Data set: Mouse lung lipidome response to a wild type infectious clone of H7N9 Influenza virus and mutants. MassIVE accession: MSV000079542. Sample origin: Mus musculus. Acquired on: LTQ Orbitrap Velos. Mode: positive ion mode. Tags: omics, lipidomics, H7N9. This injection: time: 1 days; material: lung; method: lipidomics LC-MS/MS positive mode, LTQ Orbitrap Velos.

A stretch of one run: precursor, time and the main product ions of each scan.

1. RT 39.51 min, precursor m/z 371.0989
116.9675;498
118.9830;33
134.9780;21
159.0137;22
184.8551;29
192.8964;24
195.0349;1000
266.9978;35
268.9484;79
268.9753;14
285.0082;226
299.0601;22
310.9949;35
355.0683;29

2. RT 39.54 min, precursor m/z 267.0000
123.0987;73
155.0085;70
169.0335;143
193.0565;66
207.1839;122
209.0945;46
211.0778;296
221.1419;122
225.1133;139
231.1807;291
239.2439;146
248.0950;117
249.0865;1000
250.0278;89

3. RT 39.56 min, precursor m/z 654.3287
117.0096;342
189.0297;110
245.0919;188
246.0958;96
353.1861;194
354.1888;225
384.2009;105
391.1050;229
392.1080;167
418.1621;92
447.1676;285
448.1709;416
598.2748;364
654.3364;1000

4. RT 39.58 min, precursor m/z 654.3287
353.2702;63
354.2216;74
369.2350;40
370.2314;41
391.1766;149
392.0982;206
402.2556;50
447.1426;739
448.1851;1000
591.5432;62
597.3409;105
598.2938;474
636.4405;56
637.4377;181

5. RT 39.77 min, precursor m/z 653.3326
323.1495;30
339.2282;23
353.1463;67
369.1029;57
383.2385;36
391.0641;205
401.1477;37
417.1363;25
447.1546;1000
447.9162;50
541.1819;24
597.2759;335
623.3833;18
635.5293;14

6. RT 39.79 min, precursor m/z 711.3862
263.2536;12
431.3653;18
465.1304;14
526.5148;13
587.6464;16
610.6991;48
613.5795;35
623.5620;13
648.4835;271
653.3724;159
665.4242;84
666.5095;1000
693.6636;66
694.5405;17

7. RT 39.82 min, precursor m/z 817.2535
183.9953;460
198.9099;281
327.2802;316
513.4520;426
599.5337;647
600.6271;412
631.5518;824
632.5471;1000
645.5807;768
663.5770;306
688.4772;264
758.9586;257
798.8997;537
799.8715;268

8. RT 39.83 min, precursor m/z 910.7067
283.0142;222
432.0739;89
594.4965;106
613.5928;85
636.5939;151
649.6663;191
650.6368;1000
725.7322;170
791.7611;347
823.6611;157
850.5878;121
851.4172;114
852.4324;119
892.5699;630

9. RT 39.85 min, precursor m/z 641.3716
195.0033;1000
341.2862;47
435.2365;41
456.3053;53
469.3502;46
531.3170;38
577.8542;50
578.6215;83
583.4298;63
585.3109;41
595.7582;89
596.5222;46
623.4825;222
624.5015;93

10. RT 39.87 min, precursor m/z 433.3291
85.0914;356
99.0541;117
127.0657;529
141.0823;612
149.0211;283
275.1532;993
289.1139;1000
293.1389;315
307.1636;248
319.0193;44
320.9098;337
323.0251;233
370.2863;43
415.3499;134

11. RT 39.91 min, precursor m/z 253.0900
123.0822;52
137.1438;47
151.1727;44
168.9892;99
175.1642;75
177.0958;44
192.9771;154
194.9607;437
197.1370;126
207.2266;181
211.0067;730
217.0979;262
225.2575;88
235.1509;1000

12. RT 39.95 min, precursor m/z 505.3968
178.0898;52
280.9656;72
283.0085;151
417.3011;66
428.2916;57
447.3019;180
449.1840;58
460.3011;1000
461.2084;133
470.2166;55
487.4460;472
488.4100;64
489.1533;89
496.8557;100

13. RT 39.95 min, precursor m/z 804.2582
267.0346;67
280.9936;495
296.9759;136
340.9828;98
355.0698;494
371.0240;607
389.1445;62
429.0803;575
445.0593;537
503.0483;1000
519.2056;241
619.5537;289
741.0670;655
786.7023;116

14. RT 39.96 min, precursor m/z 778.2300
283.1966;117
355.0922;149
357.0623;131
371.1342;173
373.0515;191
418.3387;203
429.1490;145
431.1066;168
447.1397;123
503.1011;227
504.1411;151
505.0909;475
743.1597;1000
760.5939;161

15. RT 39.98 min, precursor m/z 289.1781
106.0952;198
107.0861;115
151.1655;71
171.1455;95
174.9969;71
177.1480;131
181.1729;77
191.2064;259
229.2052;188
231.2665;69
233.2453;113
244.1642;98
271.2615;1000
272.3174;294

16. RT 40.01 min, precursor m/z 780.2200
184.0365;245
419.3907;122
431.1543;111
432.2123;116
449.0548;111
505.1331;173
507.0569;265
563.5457;717
639.5261;359
721.6013;177
735.4283;116
745.1027;1000
761.5868;186
762.5197;245

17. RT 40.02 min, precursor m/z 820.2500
221.9482;234
339.2545;890
575.6127;966
576.5602;868
601.5697;200
602.6200;1000
603.6000;564
635.6749;246
647.6350;373
648.6754;164
719.3550;226
761.6116;219
801.6542;200
802.6440;162

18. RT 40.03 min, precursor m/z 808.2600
184.0341;171
371.1173;79
373.1595;79
447.2244;79
505.1545;192
506.1205;116
507.1596;95
623.0192;150
623.6245;1000
667.4741;230
744.7036;105
745.3652;166
789.6566;140
790.6781;145

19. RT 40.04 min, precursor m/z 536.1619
149.0441;692
167.0545;163
221.0828;113
223.0622;79
225.0414;99
239.0935;54
281.0498;763
299.0603;1000
326.9641;73
341.0162;72
344.9746;361
359.0268;129
415.0347;137
417.8555;79

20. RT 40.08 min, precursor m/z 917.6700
286.9519;51
469.3249;552
470.3161;1000
471.3078;566
472.1585;20
629.7394;20
635.4636;23
657.7089;29
787.4962;22
856.4855;30
869.4343;108
881.5200;39
899.6449;100
900.6899;42

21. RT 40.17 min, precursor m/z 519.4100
255.1192;110
281.0393;282
389.2523;109
445.2168;106
456.3841;169
459.1111;257
460.4067;104
461.4178;275
474.2884;538
483.2706;203
500.5489;186
501.4381;1000
502.5093;472
503.1742;337

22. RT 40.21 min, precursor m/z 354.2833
103.0194;1000
119.0907;17
174.1874;24
175.0667;722
267.0789;49
309.3315;31
336.3090;105
337.2108;320

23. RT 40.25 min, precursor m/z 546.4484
207.9233;13
289.0820;18
346.2061;19
441.2906;29
447.2794;1000
448.2289;22
459.3116;45
465.3066;16
483.3177;26
487.4099;14
488.8494;12
501.2260;28
528.2576;102
529.3579;214

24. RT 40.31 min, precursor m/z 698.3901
369.0989;142
523.3707;88
574.5424;79
581.2948;66
600.6902;181
624.5183;82
635.6307;73
638.3922;110
639.5098;1000
640.5714;55
653.3420;908
654.5872;111
680.5245;246
681.5219;94

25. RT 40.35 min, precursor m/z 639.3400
311.1389;27
312.1422;30
338.1940;23
367.2013;45
368.2051;63
369.2070;24
375.1103;27
376.1138;35
377.1151;14
386.2151;18
431.1721;117
432.1756;197
433.1781;82
639.3448;1000

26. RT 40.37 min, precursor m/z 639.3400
311.1846;37
312.2207;38
338.2566;50
367.2519;83
368.2317;124
375.0810;327
376.0835;364
377.1139;89
386.2443;42
431.1839;590
432.1718;1000
433.1633;329
582.3502;38
583.3632;40

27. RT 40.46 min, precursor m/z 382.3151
103.0518;1000
164.1720;23
175.0955;558
255.2262;28
283.1282;28
318.1620;19
319.2524;32
322.3407;56
324.0479;26
337.1847;214
346.3829;82
347.2632;62
364.2740;334
365.3329;84

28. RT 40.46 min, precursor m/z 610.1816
149.0441;146
167.0544;36
184.0725;32
221.0831;282
239.0936;136
266.9978;33
281.0496;143
285.0081;280
299.0603;190
344.9751;54
355.0681;1000
400.9829;116
415.0347;94
418.9937;69

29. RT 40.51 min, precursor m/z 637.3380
281.1398;25
311.1308;48
319.0742;21
337.2253;39
353.2031;72
367.2371;117
375.1126;412
376.0116;23
385.2394;47
417.2094;43
431.2107;1000
432.2104;49
581.3184;79
637.3397;161

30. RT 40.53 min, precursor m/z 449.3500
85.1015;165
99.0882;177
100.0845;95
141.0517;635
142.0810;448
143.1233;108
148.9818;61
150.0360;59
289.2033;401
290.1616;1000
291.1219;867
308.1809;126
309.1662;158
431.2721;109

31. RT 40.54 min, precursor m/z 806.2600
184.0711;677
281.0203;371
355.1732;484
371.0204;335
373.1337;476
431.1471;441
445.0714;365
505.1242;798
620.6084;481
621.5974;1000
665.6895;317
743.3601;589
787.6670;544
788.6622;911

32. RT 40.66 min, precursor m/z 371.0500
128.9932;175
147.0016;152
195.0081;234
241.1326;171
259.1634;524
294.9550;136
311.0676;94
313.1685;50
325.3067;49
326.3876;64
328.9644;1000
329.7640;40
352.9861;320
355.0824;496

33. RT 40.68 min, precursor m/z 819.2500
463.3219;283
505.1857;85
548.2458;257
575.5453;1000
601.5530;770
602.6312;869
625.6117;131
633.5924;179
634.5280;341
647.5898;900
759.6534;171
775.5483;130
800.6821;131
801.5931;145

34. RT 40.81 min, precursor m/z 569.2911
345.0412;14
401.1053;196
457.1676;1000
513.2294;125

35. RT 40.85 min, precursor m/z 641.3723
146.9815;1000
214.2532;446
287.0671;422
398.9672;473
402.8386;418
450.1747;384
453.1323;538
475.1452;409
511.9656;368

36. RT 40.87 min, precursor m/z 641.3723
195.0251;1000
353.3949;54
452.2222;90
456.3706;65
517.5549;246
560.5713;60
565.1819;69
577.3822;79
578.6405;74
581.6731;73
583.4404;55
609.6106;59
622.8474;119
623.6039;315

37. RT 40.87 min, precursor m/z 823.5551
102.0908;17
104.1066;157
120.9657;16
146.9810;33
184.0723;227
185.0757;15
206.0544;49
222.0125;109
246.9060;26
288.9766;23
289.9850;22
305.9790;1000
538.4595;16
646.4539;108

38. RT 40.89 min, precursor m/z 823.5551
221.9850;112
305.9085;1000
306.9084;164
638.5966;120
651.5804;73
705.6409;212
721.5276;117
722.6451;109
764.6177;110
765.5898;75
778.4890;170
787.5510;185
805.4940;824
806.4077;334

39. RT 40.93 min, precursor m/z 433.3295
85.0615;290
99.0784;131
127.0534;484
141.0799;582
148.9932;246
275.0518;842
289.1005;1000
293.1520;266
307.1676;294
318.9763;69
320.8905;343
322.8834;258
388.1536;62
415.3477;148

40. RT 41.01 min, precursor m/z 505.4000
281.1432;158
317.1032;82
405.3672;113
417.2969;121
418.2340;149
445.1444;166
459.7780;103
460.4666;1000
473.2793;82
482.9388;110
486.9960;379
487.6663;356
488.4014;154
496.8201;121

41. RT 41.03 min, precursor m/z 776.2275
183.9570;402
281.0155;271
355.0379;281
371.1402;303
429.0968;457
445.1785;383
503.0805;604
519.2137;193
591.5858;223
716.3740;142
717.4833;180
741.0990;1000
757.6829;160
758.6779;268

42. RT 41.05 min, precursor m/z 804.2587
184.0277;853
281.0545;340
355.1274;322
361.2891;172
371.0776;261
418.3417;247
429.1235;602
444.3655;273
445.1512;454
503.0472;730
519.2092;219
619.5768;1000
741.2253;401
786.6261;621

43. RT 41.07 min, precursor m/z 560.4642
321.2839;37
379.4194;47
419.3476;56
461.3372;1000
462.0536;40
480.3036;56
481.4718;48
497.4013;194
500.4053;45
501.4178;38
514.4303;89
515.4802;162
542.4803;413
543.4089;288

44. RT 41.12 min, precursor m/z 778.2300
184.0250;1000
281.0575;63
355.1413;65
418.2776;53
430.1719;50
431.0497;47
447.1548;54
504.1976;57
505.1535;128
593.6268;58
637.6288;65
743.0675;430
759.7117;88
760.6493;122

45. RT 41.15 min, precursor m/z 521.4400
265.2257;71
391.3006;71
423.3596;67
448.3977;78
449.2892;66
458.3102;93
462.3857;76
463.4406;138
475.3956;81
476.3988;285
485.5391;104
503.3430;1000
504.3557;368
505.1429;129

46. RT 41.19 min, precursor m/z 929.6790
286.8800;1000
469.3711;237
483.5306;493
591.0002;415
669.5364;276
688.6768;356
701.7942;265
759.7213;301
767.5430;540
818.7104;427
844.6249;246
867.4092;236
911.7660;918
913.0167;260

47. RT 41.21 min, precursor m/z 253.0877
151.1411;46
169.0154;74
177.1922;59
189.2102;51
193.0382;182
195.0397;448
197.1536;111
207.2502;155
208.0934;57
211.1174;712
211.7658;55
217.2035;141
235.1597;1000
236.1172;126

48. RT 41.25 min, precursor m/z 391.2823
113.0991;318
148.9862;1000
166.9758;224
169.0023;10
261.0000;198
279.0965;963
279.7198;48
289.1493;14
346.2934;11
355.3556;10
373.3987;70
374.4184;14

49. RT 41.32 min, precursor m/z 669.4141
369.0990;112
431.2224;135
432.0828;505
484.4814;294
504.1695;171
563.4542;135
564.2467;544
571.5881;534
611.4187;219
613.3118;1000
624.3722;649
650.8192;146
651.6708;257
652.5314;104

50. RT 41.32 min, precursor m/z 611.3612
221.0832;11
355.0685;23
356.0688;14
357.0662;39
443.1747;61
444.1783;133
499.2375;261
500.2407;1000
555.3004;22
556.3026;201

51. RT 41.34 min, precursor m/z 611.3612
355.0829;21
356.0832;16
357.0759;36
499.3030;32
500.2895;108
555.3445;152
556.3298;1000
556.9706;70

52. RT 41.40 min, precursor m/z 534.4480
269.1904;99
404.3996;149
435.4506;133
447.3801;178
453.3369;100
471.4636;256
473.7760;176
488.4684;124
489.2888;502
490.2825;108
492.8661;95
516.5263;1000
517.5455;366
525.4723;104

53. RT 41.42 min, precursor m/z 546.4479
441.3149;64
447.3423;1000
448.2946;49
459.3535;48
465.3663;34
483.4751;85
486.3966;45
501.3793;93
510.4151;37
527.7269;39
528.4920;253
529.3473;356
530.0361;580
546.4489;93

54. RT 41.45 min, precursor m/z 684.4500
149.0441;220
184.0721;387
221.0831;378
225.0417;287
239.0934;219
281.0500;165
299.0605;165
341.0161;654
355.0677;940
359.0268;1000
429.0865;994
499.2364;273
555.2994;497
611.3603;207

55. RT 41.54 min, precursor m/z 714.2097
154.9527;325
211.0078;275
265.1520;475
303.1957;242
355.0363;530
371.0966;566
375.1639;628
393.2383;587
401.2190;194
419.3183;146
449.2531;224
577.5184;1000
578.6302;614
669.4803;297

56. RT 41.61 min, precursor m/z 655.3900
194.9783;1000
315.3689;163
397.3219;194
419.3635;178
469.4407;187
470.4608;281
556.5623;264
574.4391;428
592.5876;221
599.3018;959
611.4230;220
623.5775;181
637.4507;686
638.4017;582

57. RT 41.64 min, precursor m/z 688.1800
223.0623;321
225.0444;128
281.0493;180
285.0081;316
286.0094;110
287.0056;206
299.0615;227
300.0620;101
301.0580;149
355.0679;746
356.0681;414
357.0656;1000
359.0276;87
361.0279;113

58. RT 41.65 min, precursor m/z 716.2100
96.9930;53
97.9221;57
111.9806;54
155.0101;203
184.0723;1000
215.9628;54
287.7330;51
388.8144;52
456.1516;55
464.2393;55
512.0527;51
557.4821;63
584.6687;57

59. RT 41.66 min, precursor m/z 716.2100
184.0676;1000
355.1056;481
357.1732;384
371.1584;360
372.2574;225
373.1654;578
376.2854;162
395.3074;172
579.6229;312
618.6533;182
657.4889;364
671.3322;176
698.5702;593
699.5321;185

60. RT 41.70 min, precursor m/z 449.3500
86.0863;117
141.0489;640
142.1012;465
143.0829;94
148.9992;115
149.9976;128
289.0658;359
290.1396;1000
291.1489;952
307.2370;63
308.1711;236
309.1735;241
413.4218;65
431.3594;206

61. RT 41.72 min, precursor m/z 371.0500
111.0710;44
128.9972;189
147.0023;131
194.9708;205
241.1423;172
259.1522;501
294.9452;114
311.0411;92
325.3549;36
326.3412;41
328.9882;1000
353.0328;316
354.0981;51
355.0701;852

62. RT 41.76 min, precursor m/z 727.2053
184.0387;103
544.4694;85
607.6409;197
628.7076;51
629.6218;1000
666.7314;68
667.5327;583
668.5201;486
669.4471;81
682.4938;194
697.4062;45
708.7662;96
709.6570;155
710.5396;52

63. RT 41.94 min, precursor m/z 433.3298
98.9838;1000
104.9918;21
105.9866;12
109.1004;16
149.0225;473
167.0341;20
208.9518;135
210.9492;194
313.2703;23
350.1608;11
363.0301;12
422.9517;11
429.7542;13

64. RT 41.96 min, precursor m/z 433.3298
85.0995;287
99.0754;167
127.0662;599
141.0590;673
149.0168;195
275.0927;1000
289.0838;911
293.1595;285
307.1925;243
318.9568;63
320.9228;313
322.9248;249
415.3504;125
416.4095;41

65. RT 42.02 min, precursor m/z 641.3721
194.9977;1000
437.3271;106
456.4821;201
517.5033;588
542.9572;125
565.5441;110
578.5508;410
583.4791;144
584.6498;98
596.3315;199
611.1552;98
622.7545;113
623.5157;216
624.4985;200

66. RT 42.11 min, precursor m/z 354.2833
103.0993;1000
175.0477;693
266.9962;24
296.2583;10
309.2536;35
318.1732;10
336.3923;94
337.2493;317

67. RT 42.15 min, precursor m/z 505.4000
281.1526;159
283.0586;320
417.2056;159
445.3055;163
447.4398;145
449.0938;100
459.4922;215
460.4250;856
461.3654;108
463.5627;129
469.4776;176
487.4687;1000
489.1197;260
497.1896;140

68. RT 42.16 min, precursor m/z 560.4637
123.1153;38
195.0549;34
341.0421;45
355.1314;34
430.1950;62
461.3036;1000
484.3552;47
497.3261;116
500.4886;53
502.3187;56
515.4459;237
517.9301;53
542.3990;323
543.4036;109

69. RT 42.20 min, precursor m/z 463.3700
99.0275;357
141.1140;503
142.1674;425
155.1707;499
156.1931;430
289.1027;294
290.1356;696
291.1815;666
304.1331;534
305.1118;615
309.2609;252
351.1441;321
445.3747;405
446.1447;1000

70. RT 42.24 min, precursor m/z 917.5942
219.1428;250
362.2525;209
469.2419;548
470.3438;707
471.4306;502
564.5092;535
629.6654;373
732.7764;282
742.5315;172
799.5703;1000
857.9417;177
881.7185;157
899.5511;596
900.9185;169

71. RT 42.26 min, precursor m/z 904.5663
287.0838;147
345.3344;53
555.4205;65
584.2844;78
599.6594;1000
719.6331;168
818.9246;57
819.5558;186
841.7734;75
846.5414;135
868.5038;80
886.0254;105
886.7338;344
887.7617;206

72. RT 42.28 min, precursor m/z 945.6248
219.1314;243
261.1652;90
279.1618;166
362.1687;262
564.3441;114
578.5833;47
580.3330;74
624.4124;1000
673.6547;64
725.4020;116
783.7155;113
799.6611;193
885.8978;50
927.6228;62

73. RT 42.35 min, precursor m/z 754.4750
183.9955;1000
189.1882;46
219.1358;211
474.1375;182
530.3654;198
571.5815;60
586.3799;119
613.5498;164
642.4277;97
656.6069;49
691.6642;49
695.5287;259
736.6511;126
737.6276;62

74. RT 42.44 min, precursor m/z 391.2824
113.0786;333
148.9717;927
166.9849;217
233.1813;14
260.9629;216
279.1328;1000
279.9191;25
328.2773;16
345.4102;15
346.3593;10
355.3742;12
373.3049;71
374.2415;18

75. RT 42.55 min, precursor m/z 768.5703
95.0851;60
109.1007;48
123.1162;39
184.0721;55
198.9731;541
199.9764;36
216.9833;47
239.2354;98
313.2721;179
489.2560;45
490.2584;28
511.2376;38
512.2411;34
551.4999;1000

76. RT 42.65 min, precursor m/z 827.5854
102.0546;1000
104.1065;35
121.1006;47
146.9810;74
184.0722;287
243.9942;134
279.2664;102
305.9789;264
306.9803;103
324.2880;35
643.4706;41
644.4680;90
767.4714;46
794.4702;57

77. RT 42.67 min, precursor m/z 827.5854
305.9935;32
324.2556;222
361.2322;135
441.2243;39
496.2748;57
541.1577;35
542.2729;259
583.5132;1000
767.5446;86
768.5531;118
782.4877;244
797.4705;46
809.4333;180
827.5740;176

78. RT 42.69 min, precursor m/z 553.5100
123.0989;120
124.1393;69
125.1417;54
137.0287;111
138.0240;62
151.1322;51
221.2496;83
222.1832;91
239.1907;1000
240.1793;988
241.2268;193
313.2735;50
508.4905;51
535.4342;62

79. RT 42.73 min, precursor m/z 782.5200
184.0086;294
324.3223;54
491.5525;85
509.5421;222
564.4971;78
583.5583;1000
641.5833;230
663.6057;69
670.5239;50
681.5872;223
719.6256;55
723.5277;209
764.5801;373
765.5238;58

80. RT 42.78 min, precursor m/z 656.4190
443.1757;49
499.2375;1000
555.2999;683
611.3618;152

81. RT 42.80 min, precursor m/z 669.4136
432.1963;353
474.1756;164
484.4501;266
504.2693;172
544.6213;194
545.6218;192
563.2538;265
564.2338;1000
571.5764;262
611.5092;687
613.3782;312
623.5219;175
624.3850;552
651.4617;566

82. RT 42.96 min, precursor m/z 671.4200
434.1128;150
476.2323;131
551.6138;168
553.9474;146
566.0044;137
573.5642;515
595.4730;262
611.6607;421
612.6700;1000
613.6732;222
625.6580;144
626.5839;320
653.4083;324
654.3066;274

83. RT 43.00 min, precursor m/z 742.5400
184.0123;364
563.4099;142
599.4878;81
601.6273;554
611.6005;207
612.6414;87
644.6259;147
649.7936;67
683.5812;1000
684.5172;70
697.5807;439
699.5526;75
724.5254;419
725.7157;117

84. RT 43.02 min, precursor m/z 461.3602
85.0990;236
99.1283;293
113.1257;47
141.1068;566
148.9653;117
154.0717;19
155.1338;617
287.9394;38
289.1223;1000
290.0789;17
301.9768;19
303.1331;927
307.2096;336
321.2159;234

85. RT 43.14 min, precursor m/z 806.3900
183.9933;1000
185.0028;166
186.0170;33
194.9868;405
196.0461;47
221.9263;161
222.9550;39
584.5885;31
621.6382;71
665.5469;31
704.5875;143
705.5718;54
787.6531;42
788.5940;77

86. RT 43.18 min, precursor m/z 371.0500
129.0078;117
147.0014;99
194.9940;234
203.0927;33
241.1918;128
259.1556;353
269.0808;40
286.9641;26
294.9971;95
310.9432;95
326.2238;33
328.9923;1000
352.9722;310
355.0678;299

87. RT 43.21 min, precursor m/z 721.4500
184.0094;1000
185.0191;49
427.4119;37
441.4048;29
536.4537;34
550.6111;319
578.6420;47
622.3890;42
623.6426;39
629.4996;40
633.7333;36
662.8070;36
685.7397;29
703.5669;354

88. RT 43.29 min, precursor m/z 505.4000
281.0493;110
283.0168;269
405.3872;89
442.3474;126
445.3368;102
447.4787;117
459.3988;83
460.3772;720
463.3327;83
469.3849;167
487.4415;1000
488.4002;419
489.2257;196
497.0643;133

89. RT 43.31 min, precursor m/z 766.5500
183.9905;147
198.9106;1000
341.3838;65
489.2918;112
511.2966;366
549.5969;78
611.4656;54
613.4991;221
625.5631;911
693.5953;65
721.6577;69
730.4208;52
748.6062;269
749.6526;248

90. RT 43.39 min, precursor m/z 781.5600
183.9972;1000
185.0673;202
221.9192;61
231.0512;121
551.5419;97
611.5580;61
640.5068;86
718.7782;80
721.7422;96
722.6285;90
723.5353;137
736.5145;72
763.5054;336
764.4993;141

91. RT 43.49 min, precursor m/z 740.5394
364.3479;78
377.3270;107
599.5652;314
604.6554;67
639.4471;50
642.5817;67
647.5372;229
649.5282;68
677.5387;72
681.9120;60
695.5634;1000
696.4537;70
722.5195;311
723.5347;48
